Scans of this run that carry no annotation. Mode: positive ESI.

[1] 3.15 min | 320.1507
{"ms2": [[159.9314,72],[160.9625,96],[161.9163,169],[164.9990,61],[173.9839,74],[181.0625,61],[189.9561,87],[272.0333,57],[283.2598,64],[287.1445,153],[290.0744,999],[290.9747,91],[301.1309,129],[302.1694,54]]}

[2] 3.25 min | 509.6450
{"ms2": [[209.0603,124],[257.0834,115],[271.0801,154],[288.0629,999],[289.0671,102],[290.0852,607],[333.0263,110],[389.1387,494],[390.1675,136],[415.0797,135],[447.1287,588],[465.1423,224],[477.1599,303],[491.0544,199]]}

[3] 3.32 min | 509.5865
{"ms2": [[209.0552,209],[256.0953,191],[257.0469,185],[288.0749,999],[289.1525,182],[290.0811,730],[333.1172,183],[389.1309,518],[390.1508,189],[447.1389,836],[448.0874,192],[465.1339,274],[477.0936,225],[491.1475,308]]}

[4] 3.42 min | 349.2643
{"ms2": [[128.0665,999],[129.0895,131],[245.8343,82],[251.9906,67],[262.9593,59],[265.0755,123],[270.1779,64],[302.0845,55],[313.9932,60],[319.9282,79],[329.2407,105],[331.1544,207],[335.9637,123],[345.0857,68]]}

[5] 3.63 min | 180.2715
{"ms2": [[119.1467,326],[148.1154,999],[152.0839,614],[153.0213,361],[159.8443,806],[160.1327,79],[160.8645,170]]}

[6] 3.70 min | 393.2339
{"ms2": [[216.0400,343],[217.0184,46],[300.0346,999],[301.0295,206],[333.0611,69],[343.0248,101],[361.0415,304],[362.0769,43],[375.0638,394],[376.0623,72]]}

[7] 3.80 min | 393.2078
{"ms2": [[215.9648,296],[268.1568,344],[279.0030,144],[300.0559,999],[301.0529,125],[333.0331,103],[335.1000,111],[349.1655,120],[355.8040,168],[362.0394,300],[374.1283,517],[375.1739,323],[376.0847,315],[377.1389,215]]}

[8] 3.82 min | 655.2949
{"ms2": [[475.1254,50],[493.1139,45],[517.1347,233],[518.1146,64],[535.1248,628],[536.1271,184],[537.1432,41],[619.1185,157],[620.1575,43],[637.0919,999],[638.0961,367],[639.1124,71]]}

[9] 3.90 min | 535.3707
{"ms2": [[475.1330,999],[476.1147,286],[499.1205,91],[517.0933,171],[518.1396,62]]}

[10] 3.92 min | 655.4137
{"ms2": [[373.1504,52],[517.1479,196],[518.1360,44],[535.1255,539],[536.1367,155],[619.0903,122],[620.1234,79],[637.0938,999],[638.1190,267],[639.1068,84]]}

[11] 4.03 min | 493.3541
{"ms2": [[257.0745,42],[272.0928,44],[290.1180,122],[331.0776,94],[355.1227,197],[373.1098,430],[374.1703,51],[475.1245,999],[476.1209,289],[477.0768,45]]}

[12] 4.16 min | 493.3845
{"ms2": [[272.0899,75],[290.0745,98],[331.0811,302],[355.0959,254],[373.1144,438],[374.1218,96],[457.1209,40],[475.1119,999],[476.1122,261]]}

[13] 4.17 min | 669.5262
{"ms2": [[475.1256,76],[507.1487,72],[517.1323,208],[531.1092,140],[532.0776,49],[549.1305,962],[550.1423,262],[619.0887,198],[620.1382,48],[637.1158,999],[638.0869,257],[651.1315,706],[652.0853,210],[653.1601,66]]}

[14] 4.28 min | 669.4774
{"ms2": [[517.1233,168],[518.1046,51],[531.1481,206],[532.1337,75],[549.1605,999],[550.1198,270],[551.1479,71],[619.1171,311],[620.1322,66],[637.1124,817],[638.0941,260],[639.1505,59],[651.1256,819],[652.1149,259]]}

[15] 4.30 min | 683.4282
{"ms2": [[475.1099,44],[507.1474,41],[531.1422,228],[532.1503,102],[563.1730,725],[564.1573,214],[619.0878,139],[620.0632,51],[651.1388,999],[652.1334,371],[653.1412,56]]}

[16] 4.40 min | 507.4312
{"ms2": [[220.9843,55],[271.0952,61],[272.1076,72],[304.1182,196],[331.0704,563],[332.1019,116],[355.1605,148],[387.1248,743],[388.0803,106],[457.1347,190],[475.0900,999],[476.0775,236],[489.0932,457],[490.1267,102]]}

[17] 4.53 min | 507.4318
{"ms2": [[272.1107,65],[304.1255,136],[331.0981,416],[332.1000,98],[355.1336,201],[369.1426,92],[387.1561,565],[388.1397,96],[457.0850,95],[475.1003,999],[476.1078,219],[477.1344,94],[489.1156,436],[490.0856,108]]}

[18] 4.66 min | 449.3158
{"ms2": [[329.0554,115],[331.0301,69],[332.1118,75],[381.0183,91],[389.0359,72],[399.0677,180],[402.0738,70],[417.1082,999],[418.1183,338],[419.0166,102],[430.0832,98],[431.1073,786],[432.1088,154],[433.0352,84]]}

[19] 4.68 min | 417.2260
{"ms2": [[163.1184,184],[214.1119,196],[217.0672,208],[219.0387,248],[249.0394,999],[279.0958,217],[297.0829,799],[298.0629,172],[331.0330,320],[367.0778,179],[369.0162,302],[387.1037,409],[399.1390,757],[401.1246,712]]}

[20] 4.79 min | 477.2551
{"ms2": [[241.0886,174],[274.1077,237],[357.1282,999],[358.0839,202]]}

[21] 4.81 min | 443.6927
{"ms2": [[209.0346,96],[242.0608,163],[307.1169,67],[323.1114,67],[325.1077,999],[331.0750,88],[369.1192,50],[415.0606,42],[425.0705,90],[427.0829,125]]}

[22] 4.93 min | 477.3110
{"ms2": [[241.0135,79],[274.0594,97],[325.0636,74],[357.1063,999],[358.1136,187],[359.0500,46],[433.0872,67],[445.1378,56],[458.1453,72],[459.1112,103],[460.1959,41]]}

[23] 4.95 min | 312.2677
{"ms2": [[117.0094,309],[121.0222,174],[137.0453,120],[143.0281,183],[144.9936,999],[146.0302,201],[162.0726,260],[176.9908,959],[177.9344,134],[188.0003,369],[218.0815,368],[255.9567,122],[293.2429,108],[294.0321,108]]}

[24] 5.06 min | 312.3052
{"ms2": [[145.0132,316],[155.9906,175],[176.9836,999],[199.9542,260],[235.0531,308],[251.7765,224],[253.0530,231],[255.2105,323],[256.0116,336],[263.9971,264],[266.9759,226],[279.0070,328],[280.1015,161],[293.0762,427]]}

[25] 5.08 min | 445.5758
{"ms2": [[209.0367,110],[211.1055,164],[242.0738,68],[323.0757,62],[324.1229,73],[325.1378,999],[326.1165,189],[327.1388,59],[331.1122,906],[332.0461,131],[397.2042,65],[427.1099,193],[428.1193,59],[429.0677,98]]}

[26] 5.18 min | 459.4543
{"ms2": [[223.0826,52],[238.1057,53],[256.1374,199],[321.1281,109],[331.0948,295],[339.1487,999],[340.1885,178],[357.0927,73],[383.1931,51],[441.1359,475],[442.1269,89]]}

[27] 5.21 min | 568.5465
{"ms2": [[331.0637,75],[364.1128,68],[364.9579,193],[366.9367,127],[367.9681,78],[447.1009,110],[457.0109,69],[505.9553,79],[523.9558,999],[524.9455,260],[525.9247,540],[548.9954,88],[550.1182,68],[551.0864,113]]}

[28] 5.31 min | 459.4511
{"ms2": [[211.0629,212],[223.1421,86],[256.1265,172],[321.1929,103],[331.1057,786],[332.0843,192],[339.1289,999],[340.1373,148],[441.1379,355],[442.1696,128]]}

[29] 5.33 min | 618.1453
{"ms2": [[297.0634,45],[298.1016,47],[320.1311,76],[357.0928,172],[358.1182,51],[460.1253,53],[481.1136,999],[482.0919,209],[488.0582,328],[489.1111,59]]}

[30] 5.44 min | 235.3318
{"ms2": [[109.0667,197],[119.0909,195],[121.1011,274],[133.1115,463],[135.1418,152],[139.1010,362],[151.0438,238],[161.0863,328],[163.0786,999],[175.0867,761],[189.1106,153],[193.1241,935],[199.1301,212],[217.0982,385]]}

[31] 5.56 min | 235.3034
{"ms2": [[109.1295,184],[119.1138,146],[121.1058,264],[123.1192,155],[133.0878,318],[139.1241,274],[151.0955,225],[161.0786,240],[163.1006,999],[175.0892,665],[189.1679,153],[193.1458,654],[199.1134,141],[217.1223,347]]}

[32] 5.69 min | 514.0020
{"ms2": [[261.1627,136],[290.0441,496],[308.1167,147],[329.0108,138],[329.3026,109],[345.8893,152],[377.1501,186],[395.1312,639],[449.8948,117],[494.1292,253],[494.8929,161],[495.1212,259],[496.1121,999],[497.1655,561]]}

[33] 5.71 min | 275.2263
{"ms2": [[125.8968,302],[137.0220,309],[144.0126,999],[175.0530,313],[189.1619,466],[205.0404,240],[213.0474,387],[230.0530,634],[237.0532,221],[255.1111,508],[255.9920,353],[257.0877,467],[258.2034,228],[273.3033,819]]}

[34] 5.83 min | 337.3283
{"ms2": [[169.0241,419],[221.0883,539],[235.9907,183],[239.0532,272],[252.0845,363],[273.9283,374],[278.0856,199],[289.0806,462],[302.8031,231],[318.2237,291],[319.1017,999],[321.3565,321],[324.0695,619],[327.9280,213]]}

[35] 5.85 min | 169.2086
{"ms2": [[109.0963,999],[133.1462,53],[149.0531,87]]}

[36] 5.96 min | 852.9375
{"ms2": [[398.2785,191],[399.2778,42],[706.3705,999],[707.3451,352],[708.3644,68]]}

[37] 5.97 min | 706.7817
{"ms2": [[398.3124,607],[399.2940,137],[560.3069,999],[561.2810,373],[562.3777,82]]}

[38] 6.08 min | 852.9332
{"ms2": [[398.3180,229],[399.3303,55],[706.4036,999],[707.3554,437],[708.3842,140]]}

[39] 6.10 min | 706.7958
{"ms2": [[380.2929,108],[398.2773,422],[399.2611,43],[400.2787,50],[560.3116,999],[561.3071,328],[562.2672,66]]}

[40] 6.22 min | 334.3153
{"ms2": [[114.1121,528],[121.0646,166],[131.1532,999],[157.0619,650],[176.0109,132],[214.0808,458],[229.9283,199],[273.9971,171],[275.0979,236],[290.1086,280],[292.1103,241],[315.1335,382],[316.2219,335],[325.0868,119]]}

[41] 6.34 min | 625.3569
{"ms2": [[364.1110,51],[460.1588,96],[461.1363,54],[462.1588,102],[463.2328,43],[488.1062,999],[489.1148,334],[490.0873,48]]}

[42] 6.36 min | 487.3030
{"ms2": [[211.0734,131],[251.1948,126],[284.1436,97],[331.0602,999],[332.0940,211],[349.2113,87],[367.1913,455],[368.1411,118],[369.1127,53],[451.0117,47],[468.0554,80],[468.7373,49],[469.1783,295],[470.1641,203]]}

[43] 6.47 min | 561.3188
{"ms2": [[357.1007,999],[358.1131,231],[443.1179,63],[459.1670,169],[460.1466,40]]}

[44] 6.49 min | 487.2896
{"ms2": [[211.0613,99],[331.1077,999],[332.1052,200],[367.1694,96],[469.1772,240],[470.1737,56]]}

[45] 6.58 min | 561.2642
{"ms2": [[326.1119,118],[327.0027,136],[356.0626,183],[357.0894,999],[358.0431,583],[443.1799,391],[459.1727,181],[516.0139,156],[522.1395,376],[523.1285,276],[524.1635,440],[542.0560,731],[543.0156,388],[544.1176,150]]}

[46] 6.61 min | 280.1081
{"ms2": [[161.0535,134],[168.1003,85],[179.9955,999],[180.9865,172],[182.0439,187],[185.1780,136],[205.1459,127],[221.1157,82],[225.0731,161],[235.9597,124],[238.0261,116],[260.0659,79],[262.1026,151],[278.1168,110]]}

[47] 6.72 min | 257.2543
{"ms2": [[102.0217,339],[130.9676,308],[152.0529,460],[187.0398,338],[194.9747,491],[197.1153,360],[200.1419,482],[213.0355,999],[216.8556,295],[224.0220,615],[237.1537,381],[239.9406,433],[241.0218,332],[252.9595,340]]}

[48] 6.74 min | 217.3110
{"ms2": [[105.0559,221],[107.0731,407],[109.0458,75],[119.1118,64],[133.0635,999],[137.1311,447],[147.0804,258],[157.0952,208],[159.0891,137],[161.0248,970],[173.1280,177],[175.1076,216],[189.0970,187],[199.0763,240]]}

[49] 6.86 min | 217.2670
{"ms2": [[105.0513,202],[107.0451,471],[109.0796,159],[119.0075,136],[133.0823,999],[137.0590,350],[143.0701,116],[147.0873,168],[157.1190,236],[161.0933,610],[172.9616,112],[175.0423,322],[183.9282,113],[189.1769,294]]}

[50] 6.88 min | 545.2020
{"ms2": [[320.1038,500],[331.0801,470],[357.0807,361],[381.9502,258],[425.1960,594],[485.1563,430],[510.9792,355],[513.0927,392],[514.1734,331],[525.8422,301],[526.2335,323],[527.1835,999],[528.2500,553],[529.0876,257]]}

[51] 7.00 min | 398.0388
{"ms2": [[157.1637,701],[253.2176,453],[254.1266,338],[254.9271,345],[325.1155,387],[350.9254,366],[352.1125,514],[353.0556,404],[371.1612,367],[378.1195,709],[379.0767,813],[380.0896,338],[381.2368,999],[396.2659,386]]}

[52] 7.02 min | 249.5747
{"ms2": [[121.9375,127],[147.0418,621],[161.1438,151],[163.0746,133],[174.9932,678],[185.1595,167],[189.0418,92],[193.0849,98],[195.0541,102],[203.0485,332],[205.1794,155],[221.0217,102],[231.1313,999],[232.0140,104]]}

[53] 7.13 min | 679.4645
{"ms2": [[260.0846,43],[343.1163,153],[463.1141,999],[464.1429,250],[465.1582,47]]}

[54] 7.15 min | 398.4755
{"ms2": [[147.1488,418],[257.0049,278],[271.1442,313],[310.1044,330],[326.2218,360],[339.1453,309],[350.9337,410],[351.2134,374],[352.0115,396],[378.4280,315],[379.1205,795],[380.0520,269],[380.2212,348],[381.0988,999]]}

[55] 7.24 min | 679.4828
{"ms2": [[260.1652,121],[343.1542,171],[463.1048,999],[464.1329,191],[530.9945,75],[559.1932,187],[615.8929,235],[616.5898,104],[617.1515,170],[620.1616,115],[633.0661,130],[643.0638,88],[662.2014,117],[663.3237,89]]}

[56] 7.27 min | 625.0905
{"ms2": [[463.0900,369],[488.0598,999],[489.0339,375],[496.1401,364],[563.1485,360],[565.2706,338],[579.9752,291],[583.2058,377],[584.0867,413],[589.0151,400],[606.1710,328],[607.1866,465],[608.1525,286],[612.6184,326]]}

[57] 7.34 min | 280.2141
{"ms2": [[120.0526,74],[121.1379,59],[147.9793,57],[149.0762,91],[150.0880,84],[153.0167,110],[160.1600,61],[162.1085,66],[163.0844,88],[180.0211,999],[182.0156,110],[252.0342,93],[260.1260,64],[262.1165,71]]}

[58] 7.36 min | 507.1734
{"ms2": [[203.0337,249],[270.9310,809],[288.0871,249],[304.9599,999],[306.9509,403],[326.0022,230],[391.2359,234],[421.2198,235],[445.1032,229],[472.0369,293],[487.1061,333],[488.1019,789],[489.2069,802],[490.2949,520]]}

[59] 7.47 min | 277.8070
{"ms2": [[131.0802,256],[135.0766,999],[149.1204,619],[160.0870,181],[177.1724,176],[187.1768,180],[189.0727,185],[194.9631,230],[217.1620,217],[240.9166,184],[241.1172,402],[259.1670,271],[260.1449,495],[263.0531,266]]}

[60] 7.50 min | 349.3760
{"ms2": [[189.0263,250],[190.9913,256],[195.0427,280],[221.2818,293],[250.1351,296],[268.9288,274],[275.8022,292],[291.0219,255],[313.1675,268],[330.0857,999],[330.2761,390],[330.9073,571],[331.2466,290],[332.1431,781]]}

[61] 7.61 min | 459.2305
{"ms2": [[219.2274,131],[335.1634,163],[361.1506,106],[367.0925,99],[377.2609,106],[395.1612,101],[405.2129,379],[421.2015,131],[423.2271,914],[424.2260,451],[439.1868,284],[440.2729,179],[441.2088,999],[442.2479,523]]}

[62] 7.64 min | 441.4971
{"ms2": [[301.0936,122],[345.1350,155],[369.1743,154],[377.2204,124],[387.1801,235],[389.1732,152],[395.2044,162],[405.2142,493],[406.2280,331],[407.2107,414],[422.1184,236],[423.2462,999],[424.2440,672],[425.2161,547]]}

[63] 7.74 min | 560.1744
{"ms2": [[357.9646,999],[358.9442,342],[359.9933,46],[388.8836,52],[390.9080,301],[391.9260,50],[417.8534,60],[442.9618,183],[469.9293,256],[470.9776,80],[500.8696,67],[515.9041,781],[516.9089,193],[517.9044,130]]}

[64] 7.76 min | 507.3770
{"ms2": [[227.1054,74],[245.0244,89],[270.9693,756],[272.0295,118],[273.0389,96],[279.0365,52],[302.0545,159],[304.0162,48],[304.9926,999],[305.9751,148],[306.9192,187],[362.0446,79],[460.5134,59],[489.1731,157]]}

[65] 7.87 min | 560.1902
{"ms2": [[357.9747,999],[358.8884,152],[390.8961,257],[442.9581,158],[496.8265,95],[501.0219,103],[515.9169,554],[518.8066,94],[540.9420,166],[542.0322,110],[542.2358,101],[542.9567,189],[543.3229,192],[544.1775,134]]}

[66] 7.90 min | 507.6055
{"ms2": [[171.0238,266],[199.0789,234],[227.1254,239],[243.0887,999],[270.9962,260],[304.9142,390],[362.1487,230],[381.1583,238],[421.1363,597],[422.2212,246],[423.1284,224],[471.2030,227],[484.5656,220],[489.1378,539]]}

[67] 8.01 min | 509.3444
{"ms2": [[273.0106,491],[304.9561,656],[322.1196,420],[429.0744,539],[433.0531,372],[472.0429,374],[473.1950,541],[480.9446,397],[488.8742,548],[490.1004,691],[491.1239,999],[492.8972,450],[493.2103,421],[499.8894,622]]}

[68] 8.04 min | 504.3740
{"ms2": [[257.0536,465],[290.9699,610],[373.0616,511],[407.2250,667],[443.1296,497],[444.1721,989],[449.1658,518],[468.1883,471],[469.2780,529],[485.0257,869],[485.2531,578],[486.1088,652],[486.3400,586],[487.1474,999]]}

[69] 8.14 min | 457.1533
{"ms2": [[267.0742,108],[283.1105,89],[285.1285,208],[365.1760,193],[393.1966,242],[403.2482,190],[411.2603,118],[419.1892,160],[421.2295,710],[422.2340,147],[437.2375,295],[438.1891,128],[439.1950,999],[440.2073,285]]}

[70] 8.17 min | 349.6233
{"ms2": [[159.0723,102],[187.0374,490],[214.9754,210],[215.1812,128],[251.8658,100],[257.0291,239],[283.9847,86],[285.1533,312],[295.1395,173],[313.1150,854],[314.0997,290],[330.2180,99],[330.7149,102],[331.1686,999]]}

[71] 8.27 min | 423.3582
{"ms2": [[169.0285,117],[223.1005,173],[295.1447,911],[313.2093,137],[314.1947,190],[351.1178,556],[369.0231,899],[370.0986,121],[377.1913,163],[382.0653,999],[383.0500,203],[388.1467,124],[395.0949,168],[406.1792,123]]}

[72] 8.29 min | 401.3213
{"ms2": [[129.0735,130],[183.0297,91],[201.0593,999],[202.0200,135],[255.0837,42],[311.0552,248],[312.0179,47],[329.0535,346],[383.0886,88]]}

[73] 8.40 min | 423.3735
{"ms2": [[195.0473,83],[215.2294,78],[251.1440,84],[265.1191,90],[269.0891,120],[277.1880,105],[295.0600,139],[382.1606,87],[387.1889,229],[403.1597,170],[404.2010,171],[405.1826,999],[406.2328,265],[407.1958,102]]}

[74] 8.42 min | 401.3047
{"ms2": [[129.0495,108],[146.9939,106],[183.1379,135],[201.0639,999],[258.9658,109],[300.1603,166],[311.0433,171],[328.7664,141],[329.0612,432],[330.0444,158],[382.1881,614],[382.9899,150],[383.1715,207],[384.1435,213]]}

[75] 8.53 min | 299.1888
{"ms2": [[180.0066,331],[182.0748,41],[212.0364,66],[239.0788,999],[240.0838,55],[275.9092,43],[279.1639,115],[280.0083,665],[281.0135,124]]}

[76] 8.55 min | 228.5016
{"ms2": [[109.0779,469],[121.0529,392],[148.9908,334],[167.1120,205],[181.0219,246],[186.8033,160],[190.8691,341],[191.0953,722],[207.9907,187],[209.0231,999],[210.0215,883],[210.2089,136],[211.2094,490],[226.0029,734]]}

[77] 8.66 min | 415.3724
{"ms2": [[119.0796,999],[120.0898,84],[126.9928,64],[133.0500,178],[151.0621,60],[247.0089,82],[259.0275,74],[277.0697,102],[279.1143,82],[295.0445,275],[397.0979,138]]}

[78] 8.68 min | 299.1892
{"ms2": [[120.1155,131],[121.1212,82],[150.0529,78],[179.9970,278],[181.1424,113],[239.0164,300],[243.1159,83],[245.2692,139],[270.7110,113],[279.1915,999],[280.1024,618],[280.3167,83],[281.1693,102],[297.3655,76]]}

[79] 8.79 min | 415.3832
{"ms2": [[119.0983,999],[120.0775,116],[127.1211,89],[133.0132,160],[247.0195,112],[277.0617,87],[279.0374,75],[295.0182,418],[397.1171,214]]}

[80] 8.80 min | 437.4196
{"ms2": [[229.0059,93],[275.8343,71],[281.2238,130],[303.0458,999],[304.0310,221],[354.8223,207],[375.1861,116],[377.1182,167],[389.9841,81],[392.2229,90],[393.1481,79],[407.0729,84],[419.3140,243],[421.2448,135]]}

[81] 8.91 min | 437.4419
{"ms2": [[267.1279,705],[278.9133,211],[282.9006,574],[296.0212,207],[303.0524,999],[309.0377,244],[311.9944,257],[351.0262,413],[400.0668,209],[403.2443,380],[418.1403,261],[419.1415,705],[420.1138,294],[421.2493,706]]}

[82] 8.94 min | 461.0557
{"ms2": [[229.0864,139],[257.1129,190],[267.1152,200],[283.1813,161],[285.1438,370],[379.2826,245],[407.2966,287],[415.0822,575],[416.1426,158],[423.2478,286],[425.2500,999],[426.2392,220],[441.2393,317],[443.2586,381]]}

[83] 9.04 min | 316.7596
{"ms2": [[102.1121,566],[120.1195,999],[260.8966,45],[272.2570,814],[273.2216,115],[282.2183,193],[286.0354,48],[300.2232,280],[312.8369,75]]}

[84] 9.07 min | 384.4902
{"ms2": [[216.0314,449],[217.0268,56],[230.0560,64],[244.0550,175],[258.0732,133],[272.0988,65],[284.0981,48],[296.1038,98],[300.0124,81],[366.1437,999],[367.1658,253]]}

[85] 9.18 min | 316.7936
{"ms2": [[105.9615,707],[197.8657,710],[240.9308,482],[255.9017,639],[268.9615,448],[269.9832,733],[279.1520,955],[285.1781,550],[294.7454,669],[296.9255,999],[297.1696,867],[298.3047,573],[299.1513,617],[299.9232,961]]}

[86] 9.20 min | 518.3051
{"ms2": [[184.0297,815],[184.9897,78],[275.9589,62],[421.0224,70],[434.9810,62],[440.2719,62],[456.0357,75],[471.0385,79],[482.3001,67],[487.0551,76],[499.2445,140],[500.2605,999],[501.1801,158],[502.0823,106]]}

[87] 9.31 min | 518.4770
{"ms2": [[184.0217,291],[500.2429,999],[501.2260,310],[502.2413,54]]}

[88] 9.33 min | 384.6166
{"ms2": [[216.0126,414],[217.0111,56],[230.0280,92],[244.0414,179],[258.0479,127],[272.0775,48],[284.1469,52],[296.0706,65],[300.0654,81],[366.1581,999],[367.1556,300]]}

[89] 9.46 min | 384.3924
{"ms2": [[216.0170,467],[217.0281,57],[230.0411,57],[244.0468,163],[258.0595,123],[272.1277,46],[282.1163,41],[296.0631,69],[300.1020,64],[366.1272,999],[367.1530,212]]}

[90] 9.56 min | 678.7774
{"ms2": [[331.0161,48],[338.1754,51],[349.0994,284],[350.0889,171],[365.1411,43],[366.0833,285],[367.1086,999],[368.0962,173],[496.1864,71],[525.1316,103],[526.1110,55],[567.1653,197],[661.2711,65]]}

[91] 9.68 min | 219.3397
{"ms2": [[107.0979,156],[113.1347,54],[119.0668,50],[121.0856,250],[135.1281,999],[137.1269,251],[145.1019,53],[149.0715,43],[159.0818,47],[163.0943,193],[175.1141,75],[177.0950,168],[191.1095,50],[201.1611,120]]}

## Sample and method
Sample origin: Fungi
Acquired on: amaZon X
Preparation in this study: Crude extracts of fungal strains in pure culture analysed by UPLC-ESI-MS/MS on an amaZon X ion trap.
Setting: root endosphere isolate
Method: UPLC-ESI-MS/MS, amaZon X
Material: crude extract of pure fungal culture
Data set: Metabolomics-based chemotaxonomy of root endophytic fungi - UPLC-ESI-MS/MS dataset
